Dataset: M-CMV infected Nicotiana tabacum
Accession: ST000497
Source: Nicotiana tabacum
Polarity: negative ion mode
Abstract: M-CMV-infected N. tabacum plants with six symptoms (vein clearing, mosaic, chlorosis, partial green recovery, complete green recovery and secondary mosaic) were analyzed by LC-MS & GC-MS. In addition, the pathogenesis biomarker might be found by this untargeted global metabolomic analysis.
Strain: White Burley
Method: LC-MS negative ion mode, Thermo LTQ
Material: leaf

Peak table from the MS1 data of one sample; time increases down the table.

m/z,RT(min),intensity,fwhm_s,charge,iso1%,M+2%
453.6,5.98,1.6e3,5,-,-,-
264.4,5.98,1.3e3,7,-,-,-
740.6,5.98,1.3e3,9,-,-,-
546.9,5.98,1.0e3,4,-,-,-
836.6,5.98,9.3e2,4,-,-,-
888.5,5.98,3.1e3,5,-,-,-
807.2,5.98,2.8e3,5,-,-,-
847.8,5.98,2.0e3,3,-,-,-
156.1,5.98,1.2e3,9,-,-,-
312.4,5.98,1.0e3,4,-,-,-
596.6,5.99,2.6e3,20,-,-,-
282.5,5.99,2.3e3,8,-,-,-
734.7,5.99,2.1e3,8,-,-,-
709.0,5.99,2.1e3,5,-,-,-
967.0,5.99,2.0e3,3,-,-,-
412.5,5.99,1.3e3,5,-,-,-
619.2,5.99,1.3e3,4,-,-,-
203.1,5.99,9.8e2,9,-,-,-
588.9,5.99,9.3e2,4,-,-,-
723.6,6.00,6.1e3,6,1,59,18
519.6,6.00,6.0e3,20,-,-,-
751.6,6.00,4.4e3,20,-,-,-
279.3,6.00,3.7e3,3,-,-,-
395.0,6.00,3.7e3,6,-,-,-
885.4,6.00,3.1e3,6,1,85,-
352.5,6.00,2.7e3,4,-,-,-
810.5,6.00,2.1e3,12,1,61,-
576.5,6.00,2.0e3,5,-,-,-
487.3,6.00,1.8e3,3,-,-,-
712.7,6.00,1.7e3,5,-,-,-
188.2,6.00,1.6e3,20,-,-,-
451.6,6.00,1.2e3,6,-,-,-
980.6,6.00,1.2e3,6,-,-,-
960.7,6.00,7.4e2,4,-,-,-
464.9,6.01,4.2e3,3,-,-,-
381.5,6.01,3.2e3,5,-,-,-
463.7,6.01,3.0e3,11,-,-,-
465.8,6.01,2.9e3,6,-,-,-
741.1,6.01,2.6e3,4,-,-,-
315.2,6.01,2.5e3,4,-,-,-
690.4,6.01,2.0e3,2,-,-,-
330.2,6.01,1.7e3,8,-,-,-
267.3,6.01,1.7e3,9,-,-,-
207.1,6.01,1.7e3,17,-,-,-
903.7,6.01,1.6e3,15,-,-,-
498.9,6.01,1.5e3,5,-,-,-
905.6,6.01,1.4e3,4,-,-,-
971.5,6.01,1.4e3,4,-,-,-
416.2,6.01,1.0e3,3,-,-,-
501.5,6.01,5.6e3,7,1,34,-
352.9,6.01,4.5e3,4,-,-,-
278.5,6.01,1.8e3,6,-,-,-
770.7,6.01,1.4e3,10,-,-,-
978.8,6.01,1.1e3,4,-,-,-
411.6,6.02,3.9e3,5,-,-,-
736.7,6.02,3.8e3,4,-,-,-
563.7,6.02,2.7e3,13,1,43,-
967.5,6.02,2.6e3,11,-,-,-
438.6,6.02,2.3e3,8,-,-,-
534.7,6.02,1.7e3,4,-,-,-
467.6,6.02,8.4e2,5,-,-,-
175.1,6.03,2.9e3,38,-,-,-
537.1,6.03,2.5e3,3,-,-,-
465.5,6.03,2.4e3,12,-,-,-
810.9,6.03,2.0e3,5,-,-,-
865.7,6.03,1.8e3,2,-,-,-
466.5,6.03,1.5e3,3,-,-,-
864.3,6.03,1.5e3,4,-,-,-
709.5,6.04,4.6e3,16,-,-,-
969.5,6.04,3.3e3,4,-,-,-
915.6,6.04,2.6e3,5,-,-,-
479.7,6.04,2.5e3,8,-,-,-
946.9,6.04,1.0e3,2,-,-,-
437.5,6.04,5.3e3,7,-,-,-
507.7,6.04,3.8e3,12,1,37,-
637.7,6.04,3.6e3,5,-,-,-
392.3,6.04,3.0e3,12,-,-,-
968.6,6.04,3.0e3,9,-,-,-
431.5,6.04,2.9e3,4,-,-,-
515.4,6.04,2.6e3,8,-,-,-
929.5,6.04,2.4e3,4,1,82,-
478.6,6.04,1.9e3,7,-,-,-
323.4,6.04,1.9e3,10,-,-,-
681.9,6.04,1.7e3,3,-,-,-
610.6,6.04,1.7e3,11,-,-,-
485.3,6.04,1.5e3,4,-,-,-
385.4,6.04,1.4e3,6,-,-,-
221.2,6.04,1.2e3,11,-,-,-
552.7,6.04,1.1e3,4,-,-,-
461.5,6.05,5.8e3,6,1,41,-
955.5,6.05,4.5e3,5,1,51,-
887.4,6.05,4.5e3,7,-,-,-
476.6,6.05,4.2e3,4,-,-,-
374.4,6.05,2.7e3,6,-,-,-
336.5,6.05,2.4e3,16,-,-,-
409.2,6.05,2.0e3,3,-,-,-
713.6,6.05,1.6e3,5,-,-,-
386.8,6.05,1.5e3,8,-,-,-
766.7,6.05,1.4e3,9,-,-,-
521.6,6.05,1.2e3,21,-,-,-
785.7,6.05,1.1e3,6,-,-,-
228.5,6.06,2.8e3,7,-,-,-
250.4,6.06,2.6e3,3,-,-,-
983.6,6.06,2.4e3,3,-,-,-
889.8,6.06,1.9e3,3,-,-,-
553.5,6.06,1.9e3,7,-,-,-
233.2,6.06,1.3e3,6,-,-,-
421.6,6.06,1.3e3,4,-,-,-
861.7,6.07,2.9e3,6,1,64,-
625.3,6.07,1.9e3,5,-,-,-
439.6,6.07,1.7e3,3,-,-,-
943.8,6.07,1.7e3,4,-,-,-
892.7,6.07,1.7e3,5,-,-,-
904.7,6.07,1.7e3,7,-,-,-
953.3,6.07,1.6e3,5,-,-,-
682.8,6.07,1.6e3,8,-,-,-
901.8,6.07,1.4e3,6,-,-,-
585.7,6.07,1.3e3,2,-,-,-
973.7,6.07,9.1e2,3,-,-,-
852.5,6.07,8.1e2,3,-,-,-
776.8,6.07,5.3e3,9,-,-,-
710.6,6.07,3.9e3,20,-,-,-
160.3,6.07,3.4e3,3,-,-,-
464.7,6.07,3.4e3,20,-,-,-
424.6,6.07,3.3e3,5,-,-,-
722.7,6.07,2.5e3,8,-,-,-
890.7,6.07,2.3e3,4,-,-,-
429.2,6.07,1.8e3,10,-,-,-
686.5,6.07,1.7e3,6,-,-,-
535.7,6.07,1.5e3,7,-,-,-
220.3,6.07,9.9e2,11,-,-,-
440.8,6.07,9.7e2,4,-,-,-
910.8,6.08,5.4e3,4,-,-,-
635.8,6.08,4.9e3,21,-,-,-
808.4,6.08,3.7e3,3,-,-,-
752.7,6.08,2.9e3,10,-,-,-
956.3,6.08,2.4e3,9,-,-,-
443.5,6.08,2.4e3,5,-,-,-
191.1,6.08,2.0e3,6,-,-,-
309.4,6.08,1.8e3,8,-,-,-
754.6,6.08,1.8e3,14,-,-,-
349.5,6.08,1.7e3,5,-,-,-
966.5,6.08,1.3e3,4,-,-,-
365.5,6.08,1.1e3,8,-,-,-
321.5,6.08,9.4e2,4,-,-,-
407.8,6.09,4.0e3,8,-,-,-
350.8,6.09,3.5e3,2,-,-,-
676.8,6.09,1.7e3,11,-,-,-
963.6,6.09,1.3e3,4,-,-,-
240.3,6.09,1.2e3,4,-,-,-
705.8,6.09,9.0e2,8,-,-,-
217.2,6.09,8.8e2,3,-,-,-
277.3,6.10,4.7e3,12,-,-,-
394.4,6.10,3.0e3,7,-,-,-
698.7,6.10,1.6e3,7,-,-,-
782.6,6.10,1.6e3,6,-,-,-
681.2,6.10,1.6e3,10,-,-,-
685.1,6.10,1.4e3,6,-,-,-
328.6,6.10,4.1e3,4,-,-,-
797.7,6.10,1.4e3,6,-,-,-
224.3,6.10,8.1e2,4,-,-,-
745.7,6.11,3.5e3,11,-,-,-
664.9,6.11,2.6e3,8,-,-,-
798.9,6.11,2.5e3,4,-,-,-
623.8,6.11,1.9e3,7,-,-,-
951.4,6.11,1.7e3,5,-,-,-
715.7,6.11,1.7e3,5,-,-,-
390.4,6.11,1.6e3,3,-,-,-
387.4,6.11,1.2e3,4,-,-,-
734.4,6.11,1.1e3,4,-,-,-
208.2,6.11,8.6e2,9,-,-,-
305.4,6.11,7.6e2,8,-,-,-
400.3,6.12,6.0e3,5,-,-,-
650.8,6.12,5.9e3,11,-,-,-
367.5,6.12,3.7e3,3,1,35,-
638.6,6.12,2.8e3,14,-,-,-
933.6,6.12,2.4e3,4,-,-,-
364.6,6.12,2.3e3,5,-,-,-
952.6,6.12,2.0e3,8,-,-,-
536.8,6.12,1.4e3,2,-,-,-
682.5,6.12,1.3e3,3,-,-,-
554.3,6.12,1.3e3,4,-,-,-
944.9,6.12,1.1e3,3,-,-,-
267.4,6.12,1.0e3,3,-,-,-
696.6,6.13,5.8e3,6,-,-,-
409.4,6.13,5.7e3,3,1,27,-
172.4,6.13,4.3e3,4,-,-,-
667.3,6.13,4.0e3,6,-,-,-
637.4,6.13,3.6e3,10,-,-,-
873.0,6.13,3.2e3,2,-,-,-
205.1,6.13,3.2e3,22,-,-,-
520.6,6.13,3.1e3,12,-,-,-
452.7,6.13,1.9e3,3,1,45,-
765.6,6.13,1.5e3,16,-,-,-
769.7,6.13,1.5e3,4,-,-,-
690.9,6.13,1.3e3,5,-,-,-
826.8,6.13,1.1e3,8,-,-,-
206.3,6.13,1.0e3,4,-,-,-
441.3,6.13,9.6e2,4,-,-,-
508.8,6.13,9.3e2,3,-,-,-
731.7,6.13,5.2e3,11,-,-,-
774.8,6.13,4.7e3,7,-,-,-
664.6,6.13,3.8e3,4,-,-,-
909.2,6.13,3.4e3,5,-,-,-
624.8,6.13,3.0e3,8,-,-,-
659.1,6.13,3.0e3,2,-,-,-
888.4,6.13,3.0e3,3,-,-,-
715.2,6.13,2.7e3,3,-,-,-
835.7,6.13,2.6e3,9,-,-,-
804.6,6.13,2.5e3,8,-,-,-
901.7,6.13,2.3e3,2,-,-,-
535.6,6.13,1.8e3,2,-,-,-
827.7,6.13,1.8e3,7,-,-,-
611.1,6.13,1.7e3,3,-,-,-
235.2,6.13,1.7e3,9,-,-,-
655.7,6.13,1.5e3,15,-,-,-
681.8,6.13,1.5e3,6,-,-,-
292.5,6.13,1.2e3,3,-,-,-
607.2,6.13,1.0e3,6,-,-,-
657.9,6.13,1.0e3,4,-,-,-
315.3,6.13,9.4e2,4,-,-,-
361.6,6.13,9.1e2,5,-,-,-
666.9,6.14,3.1e3,5,-,-,-
651.7,6.14,2.3e3,6,-,-,-
249.3,6.14,2.2e3,2,-,-,-
729.8,6.14,2.0e3,6,-,-,-
857.4,6.14,2.0e3,3,-,-,-
264.4,6.14,1.8e3,3,-,-,-
443.2,6.14,1.7e3,4,-,-,-
757.7,6.14,1.4e3,13,-,-,-
335.6,6.14,1.0e3,2,-,-,-
888.0,6.15,3.0e3,3,-,-,-
769.4,6.15,1.8e3,3,-,-,-
828.7,6.15,1.7e3,4,-,-,-
728.7,6.15,1.6e3,4,-,-,-
259.3,6.15,1.5e3,7,-,-,-
995.7,6.15,1.4e3,4,-,-,-
799.7,6.15,1.2e3,8,-,-,-
801.7,6.16,2.4e3,7,-,-,-
735.6,6.16,2.4e3,6,-,-,-
394.0,6.16,2.3e3,5,-,-,-
782.3,6.16,2.0e3,4,-,-,-
893.6,6.16,1.8e3,10,-,-,-
638.1,6.16,1.6e3,4,-,-,-
886.6,6.16,1.5e3,5,-,-,-
493.4,6.16,1.4e3,3,-,-,-
545.7,6.16,1.3e3,8,-,-,-
932.7,6.16,1.1e3,7,-,-,-
802.8,6.16,3.5e3,6,-,-,-
942.7,6.16,3.2e3,5,-,-,-
711.7,6.16,2.9e3,4,-,-,-
787.6,6.16,2.5e3,6,-,-,-
464.3,6.16,2.0e3,5,-,-,-
638.9,6.16,1.9e3,5,-,-,-
639.7,6.16,1.8e3,9,-,-,-
396.0,6.16,1.8e3,7,-,-,-
463.5,6.16,1.8e3,5,-,-,-
927.5,6.16,1.7e3,13,1,70,-
691.7,6.16,1.5e3,4,-,-,-
656.7,6.16,1.5e3,10,-,-,-
626.7,6.16,7.2e2,5,-,-,-
887.4,6.17,3.8e3,6,-,-,-
634.0,6.17,3.7e3,7,-,-,-
667.8,6.17,2.6e3,5,-,-,-
399.6,6.17,2.4e3,3,-,-,-
821.8,6.17,2.3e3,10,1,70,-
587.6,6.17,2.1e3,10,-,-,-
970.0,6.17,1.9e3,5,-,-,-
699.1,6.17,1.8e3,4,-,-,-
225.0,6.17,1.4e3,8,-,-,-
980.6,6.17,1.0e3,4,-,-,-
978.5,6.17,9.7e2,5,-,-,-
778.8,6.18,4.4e3,5,-,-,-
824.8,6.18,3.6e3,4,-,-,-
160.2,6.18,3.5e3,3,-,-,-
733.9,6.18,2.4e3,4,1,38,-
465.6,6.18,2.2e3,2,-,-,-
588.7,6.18,2.2e3,10,-,-,-
382.6,6.18,1.8e3,6,-,-,-
497.5,6.18,1.7e3,2,-,-,-
326.5,6.18,1.6e3,11,-,-,-
822.7,6.18,1.4e3,4,-,-,-
973.7,6.18,1.1e3,5,-,-,-
280.4,6.19,4.3e3,2,-,-,-
663.9,6.19,4.2e3,2,-,-,-
891.5,6.19,3.7e3,8,1,46,-
805.5,6.19,3.6e3,6,-,-,-
807.5,6.19,2.3e3,5,-,-,-
968.6,6.19,2.1e3,2,-,-,-
754.4,6.19,1.8e3,3,-,-,-
863.6,6.19,1.7e3,4,1,55,-
625.6,6.19,1.6e3,9,-,-,-
945.9,6.19,1.6e3,2,-,-,-
771.8,6.19,1.5e3,2,-,-,-
237.0,6.19,1.4e3,4,-,-,-
715.6,6.19,1.3e3,4,-,-,-
591.9,6.19,8.9e2,4,-,-,-
910.7,6.19,3.6e3,5,-,-,-
381.5,6.19,3.2e3,4,-,-,-
641.7,6.19,1.8e3,12,-,-,-
577.5,6.19,1.6e3,5,-,-,-
862.4,6.19,1.5e3,3,-,-,-
724.5,6.19,1.3e3,4,-,-,-
425.5,6.19,1.2e3,4,-,-,-
494.9,6.19,1.2e3,4,-,-,-
422.8,6.19,9.6e2,3,-,-,-
170.2,6.20,1.9e3,4,-,-,-
983.6,6.20,1.6e3,3,-,-,-
337.5,6.20,1.6e3,3,-,-,-
971.7,6.20,1.3e3,5,-,-,-
653.7,6.20,1.3e3,4,-,-,-
965.6,6.20,9.4e2,3,-,-,-
809.8,6.20,7.9e2,6,-,-,-
853.5,6.21,4.9e3,3,1,63,22
837.0,6.21,3.3e3,3,-,-,-
114.1,6.21,3.3e3,43,-,-,-
877.7,6.21,2.8e3,8,-,-,-
921.2,6.21,2.6e3,5,-,-,-
781.6,6.21,2.3e3,2,-,-,-
901.1,6.21,2.2e3,7,-,-,-
395.3,6.21,2.2e3,2,-,-,-
979.5,6.21,1.4e3,4,-,-,-
686.8,6.21,1.4e3,3,-,-,-
212.0,6.21,1.0e3,4,-,-,-
597.6,6.21,9.9e2,6,-,-,-
390.4,6.22,4.5e3,3,-,-,-
356.5,6.22,3.3e3,4,-,-,-
773.1,6.22,3.2e3,8,-,-,-
848.7,6.22,3.0e3,3,-,-,-
847.7,6.22,2.7e3,8,-,-,-
898.2,6.22,2.6e3,7,-,-,-
897.6,6.22,2.5e3,3,-,-,-
351.4,6.22,2.4e3,3,-,-,-
955.6,6.22,1.9e3,7,1,82,-
495.5,6.22,1.7e3,4,-,-,-
802.1,6.22,1.5e3,4,1,64,-
611.0,6.22,1.3e3,3,-,-,-
716.0,6.22,1.3e3,3,-,-,-
977.3,6.22,1.2e3,3,-,-,-
515.5,6.22,8.6e2,5,-,-,-
465.9,6.22,8.3e2,3,-,-,-
443.5,6.22,7.3e2,4,-,-,-
667.5,6.22,5.3e3,4,1,29,-
327.2,6.22,4.4e3,3,-,-,-
753.5,6.22,4.2e3,6,-,-,-
889.8,6.22,3.8e3,3,1,85,-
707.6,6.22,2.5e3,3,-,-,-
919.7,6.22,2.2e3,2,-,-,-
355.2,6.22,2.0e3,4,-,-,-
687.6,6.22,1.6e3,4,-,-,-
369.4,6.22,1.6e3,3,-,-,-
954.8,6.22,1.5e3,6,-,-,-
349.5,6.22,1.2e3,5,-,-,-
670.7,6.22,1.1e3,4,-,-,-
944.7,6.22,9.6e2,4,-,-,-
327.6,6.23,4.6e3,3,-,-,-
391.0,6.23,4.1e3,2,-,-,-
134.2,6.23,4.1e3,7,-,-,-
889.2,6.23,3.6e3,3,-,-,-
676.9,6.23,2.8e3,3,-,-,-
599.4,6.23,2.7e3,2,-,-,-
892.2,6.23,2.6e3,2,-,-,-
462.6,6.23,2.3e3,3,-,-,-
943.4,6.23,1.9e3,8,-,-,-
879.0,6.23,1.6e3,5,1,88,-
638.5,6.23,1.6e3,4,-,-,-
952.7,6.23,1.5e3,3,-,-,-
701.9,6.23,1.4e3,6,-,-,-
707.3,6.23,1.4e3,3,-,-,-
233.3,6.23,1.3e3,3,-,-,-
271.2,6.23,1.0e3,7,-,-,-
244.1,6.23,8.9e2,15,-,-,-
909.3,6.24,5.8e3,2,-,-,-
106.2,6.24,4.2e3,15,-,-,-
461.5,6.24,4.0e3,3,-,-,-
505.6,6.24,3.3e3,3,-,-,-
967.5,6.24,2.3e3,4,-,-,-
746.4,6.24,1.5e3,4,-,-,-
439.5,6.24,1.4e3,3,-,-,-
849.8,6.24,1.2e3,3,-,-,-
508.7,6.24,1.1e3,2,-,-,-
538.5,6.24,1.0e3,3,-,-,-
858.5,6.24,9.6e2,6,-,-,-
909.6,6.24,4.4e3,11,-,-,-
837.4,6.24,4.0e3,2,1,55,-
920.7,6.24,2.2e3,4,-,-,-
712.7,6.24,2.2e3,6,-,-,-
535.9,6.24,1.4e3,8,-,-,-
493.7,6.24,1.3e3,4,-,-,-
969.6,6.24,1.2e3,4,-,-,-
806.7,6.24,9.6e2,3,-,-,-
727.4,6.24,9.1e2,4,-,-,-
935.6,6.25,3.3e3,5,-,-,-
919.3,6.25,9.5e2,3,-,-,-
225.0,6.26,1.4e3,20,-,-,-
702.8,6.26,9.7e2,5,-,-,-
250.4,6.27,2.7e3,2,-,-,-
195.1,6.27,1.3e3,6,-,-,-
217.2,6.27,7.2e2,5,-,-,-
221.1,6.27,1.2e3,6,-,-,-
